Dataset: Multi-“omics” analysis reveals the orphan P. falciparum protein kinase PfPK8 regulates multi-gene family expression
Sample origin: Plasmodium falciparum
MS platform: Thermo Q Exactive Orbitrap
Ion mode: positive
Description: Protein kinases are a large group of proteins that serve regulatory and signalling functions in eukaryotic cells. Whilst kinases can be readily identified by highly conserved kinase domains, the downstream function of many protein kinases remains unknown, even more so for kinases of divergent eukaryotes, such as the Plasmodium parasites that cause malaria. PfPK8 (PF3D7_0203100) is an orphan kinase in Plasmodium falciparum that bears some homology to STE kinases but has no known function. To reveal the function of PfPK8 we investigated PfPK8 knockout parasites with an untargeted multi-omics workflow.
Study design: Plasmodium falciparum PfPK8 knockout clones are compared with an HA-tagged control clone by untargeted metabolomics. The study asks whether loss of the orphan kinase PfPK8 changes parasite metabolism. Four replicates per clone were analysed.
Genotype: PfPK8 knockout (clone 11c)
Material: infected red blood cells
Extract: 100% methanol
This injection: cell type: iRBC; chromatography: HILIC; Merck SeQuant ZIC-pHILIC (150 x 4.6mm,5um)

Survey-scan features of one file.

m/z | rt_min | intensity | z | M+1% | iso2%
636.849 | 4.38 | 1.7e6 | - | - | -
656.190 | 4.40 | 3.0e6 | - | - | -
656.305 | 4.40 | 3.0e6 | - | - | -
661.084 | 4.40 | 2.9e6 | - | - | -
685.432 | 4.40 | 2.7e6 | 3 | 70 | -
662.818 | 4.40 | 2.5e6 | - | - | -
671.823 | 4.40 | 2.2e6 | - | - | -
680.429 | 4.40 | 2.1e6 | - | - | -
690.435 | 4.40 | 1.9e6 | - | - | -
651.188 | 4.40 | 1.9e6 | - | - | -
632.000 | 4.40 | 1.8e6 | 2 | 71 | -
715.004 | 4.40 | 1.8e6 | - | - | -
685.988 | 4.40 | 1.7e6 | - | - | -
685.233 | 4.40 | 1.7e6 | - | - | -
665.976 | 4.41 | 3.1e6 | - | - | -
675.979 | 4.41 | 2.9e6 | - | - | -
667.620 | 4.41 | 2.7e6 | - | - | -
649.910 | 4.41 | 2.7e6 | - | - | -
667.420 | 4.41 | 2.7e6 | - | - | -
690.657 | 4.41 | 2.2e6 | - | - | -
623.295 | 4.41 | 1.8e6 | - | - | -
660.417 | 4.41 | 1.8e6 | - | - | -
710.113 | 4.41 | 1.7e6 | - | - | -
654.214 | 4.43 | 4.9e6 | - | - | -
87.623 | 4.43 | 4.8e6 | - | - | -
641.005 | 4.43 | 3.7e6 | - | - | -
87.399 | 4.43 | 3.5e6 | - | - | -
666.200 | 4.43 | 3.3e6 | - | - | -
680.874 | 4.43 | 3.2e6 | - | - | -
670.867 | 4.43 | 3.0e6 | - | - | -
649.611 | 4.43 | 2.7e6 | - | - | -
714.895 | 4.43 | 2.4e6 | - | - | -
641.106 | 4.43 | 2.3e6 | - | - | -
720.122 | 4.43 | 2.1e6 | - | - | -
695.660 | 4.43 | 2.1e6 | - | - | -
651.411 | 4.43 | 2.1e6 | 3 | 91 | -
656.082 | 4.43 | 2.0e6 | 3 | 112 | -
620.393 | 4.43 | 2.0e6 | - | - | -
695.213 | 4.43 | 1.9e6 | - | - | -
646.297 | 4.43 | 1.8e6 | - | - | -
